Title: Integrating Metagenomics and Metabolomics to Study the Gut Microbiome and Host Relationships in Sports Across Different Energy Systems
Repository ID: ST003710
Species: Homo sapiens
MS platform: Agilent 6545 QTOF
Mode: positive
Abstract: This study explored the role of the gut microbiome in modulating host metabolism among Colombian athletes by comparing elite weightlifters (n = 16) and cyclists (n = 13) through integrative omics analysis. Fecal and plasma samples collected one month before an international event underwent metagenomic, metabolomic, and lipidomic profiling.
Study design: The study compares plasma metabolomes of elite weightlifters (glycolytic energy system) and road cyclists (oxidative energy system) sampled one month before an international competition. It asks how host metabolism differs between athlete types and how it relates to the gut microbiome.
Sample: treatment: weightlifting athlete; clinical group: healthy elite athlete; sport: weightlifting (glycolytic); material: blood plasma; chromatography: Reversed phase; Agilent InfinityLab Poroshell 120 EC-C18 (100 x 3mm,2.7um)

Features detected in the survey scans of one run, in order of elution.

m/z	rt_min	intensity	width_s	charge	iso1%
464.315	13.13	3.5e3	5	-	-
291.232	13.13	2.7e3	15	-	-
548.405	13.13	2.2e3	15	-	-
538.245	13.13	2.2e3	4	-	-
882.492	13.13	2.1e3	39	1	74
222.113	13.13	1.6e3	20	-	-
419.316	13.13	1.5e3	14	-	-
539.245	13.13	1.4e3	4	-	-
899.497	13.13	1.2e3	14	-	-
279.232	13.15	5.1e3	6	-	-
485.349	13.15	4.4e3	7	-	-
619.492	13.15	4.3e3	13	1	44
304.227	13.15	3.5e3	4	-	-
287.201	13.15	2.8e3	4	-	-
221.190	13.15	2.8e3	4	-	-
165.091	13.15	2.7e3	8	-	-
105.070	13.15	2.1e3	16	-	-
461.325	13.15	1.7e3	10	-	-
147.081	13.15	1.7e3	6	-	-
359.207	13.15	1.4e3	7	-	-
139.112	13.15	1.3e3	12	-	-
121.073	13.15	1.3e3	15	-	-
323.277	13.15	1.3e3	12	-	-
118.097	13.15	1.2e3	12	-	-
781.557	13.17	7.6e3	22	-	-
904.479	13.17	4.2e3	15	1	66
880.478	13.17	3.2e3	15	-	-
338.360	13.17	2.0e3	6	-	-
271.154	13.17	1.8e3	13	-	-
447.346	13.17	1.4e3	23	-	-
744.553	13.17	1.3e3	15	-	-
512.417	13.18	6.2e3	7	1	41
441.322	13.18	4.2e3	6	1	39
414.322	13.18	2.7e3	8	-	-
820.618	13.18	1.5e3	6	-	-
788.671	13.18	1.4e3	9	-	-
816.588	13.18	1.3e3	20	-	-
530.378	13.18	1.2e3	21	-	-
111.117	13.18	1.2e3	21	-	-
397.296	13.20	2.9e3	7	-	-
941.610	13.20	1.5e3	7	-	-
927.635	13.20	1.4e3	7	-	-
811.368	13.20	1.4e3	7	-	-
298.365	13.20	1.3e3	18	-	-
550.830	13.22	7.6e3	6	2	64
125.000	13.22	6.3e3	7	-	-
797.037	13.22	5.8e3	4	2	87
543.345	13.22	5.6e3	5	2	68
535.356	13.22	5.2e3	5	2	77
619.295	13.22	4.4e3	6	1	52
641.450	13.22	3.7e3	6	-	-
566.340	13.22	3.6e3	7	-	-
808.033	13.22	3.5e3	6	2	101
1067.209	13.22	3.4e3	4	2	68
606.286	13.22	3.3e3	9	-	-
1091.701	13.22	3.2e3	7	-	-
805.027	13.22	2.8e3	4	-	-
814.569	13.22	1.7e3	7	-	-
842.982	13.22	1.5e3	4	-	-
166.063	13.22	1.4e3	4	-	-
563.820	13.22	1.4e3	7	-	-
812.512	13.23	6.7e3	5	2	110
1070.219	13.23	6.0e3	4	1	47
314.029	13.23	5.5e3	6	-	-
869.374	13.23	5.3e3	7	1	52
627.472	13.23	4.8e3	4	-	-
258.110	13.23	4.8e3	5	-	-
1074.750	13.23	4.3e3	4	-	-
825.004	13.23	3.5e3	4	2	100
1073.746	13.23	3.3e3	4	-	-
316.025	13.23	2.2e3	5	-	-
864.480	13.23	1.9e3	10	-	-
824.003	13.23	1.7e3	4	-	-
281.663	13.23	1.5e3	4	-	-
550.387	13.25	5.8e3	6	1	48
592.348	13.25	3.1e3	7	1	49
944.114	13.25	2.6e3	6	-	-
608.325	13.25	2.3e3	7	1	44
943.114	13.25	1.9e3	7	-	-
891.355	13.25	1.8e3	8	-	-
616.267	13.25	1.8e3	8	-	-
564.356	13.25	1.7e3	7	-	-
561.819	13.25	1.5e3	5	-	-
602.293	13.25	1.5e3	4	-	-
932.114	13.25	1.3e3	4	-	-
942.113	13.25	1.3e3	6	-	-
726.221	13.25	1.2e3	8	-	-
487.280	13.26	6.9e3	8	1	25
556.443	13.26	6.3e3	9	1	32
607.291	13.26	2.2e3	9	-	-
681.430	13.26	2.0e3	12	2	96
503.253	13.26	1.2e3	7	-	-
662.252	13.28	2.8e3	6	-	-
675.507	13.28	1.7e3	17	-	-
820.527	13.31	5.1e3	48	-	-
680.426	13.31	1.9e3	11	-	-
487.341	13.31	1.7e3	9	-	-
431.393	13.31	1.3e3	17	-	-
600.470	13.33	5.4e3	13	-	-
724.527	13.33	1.2e3	8	-	-
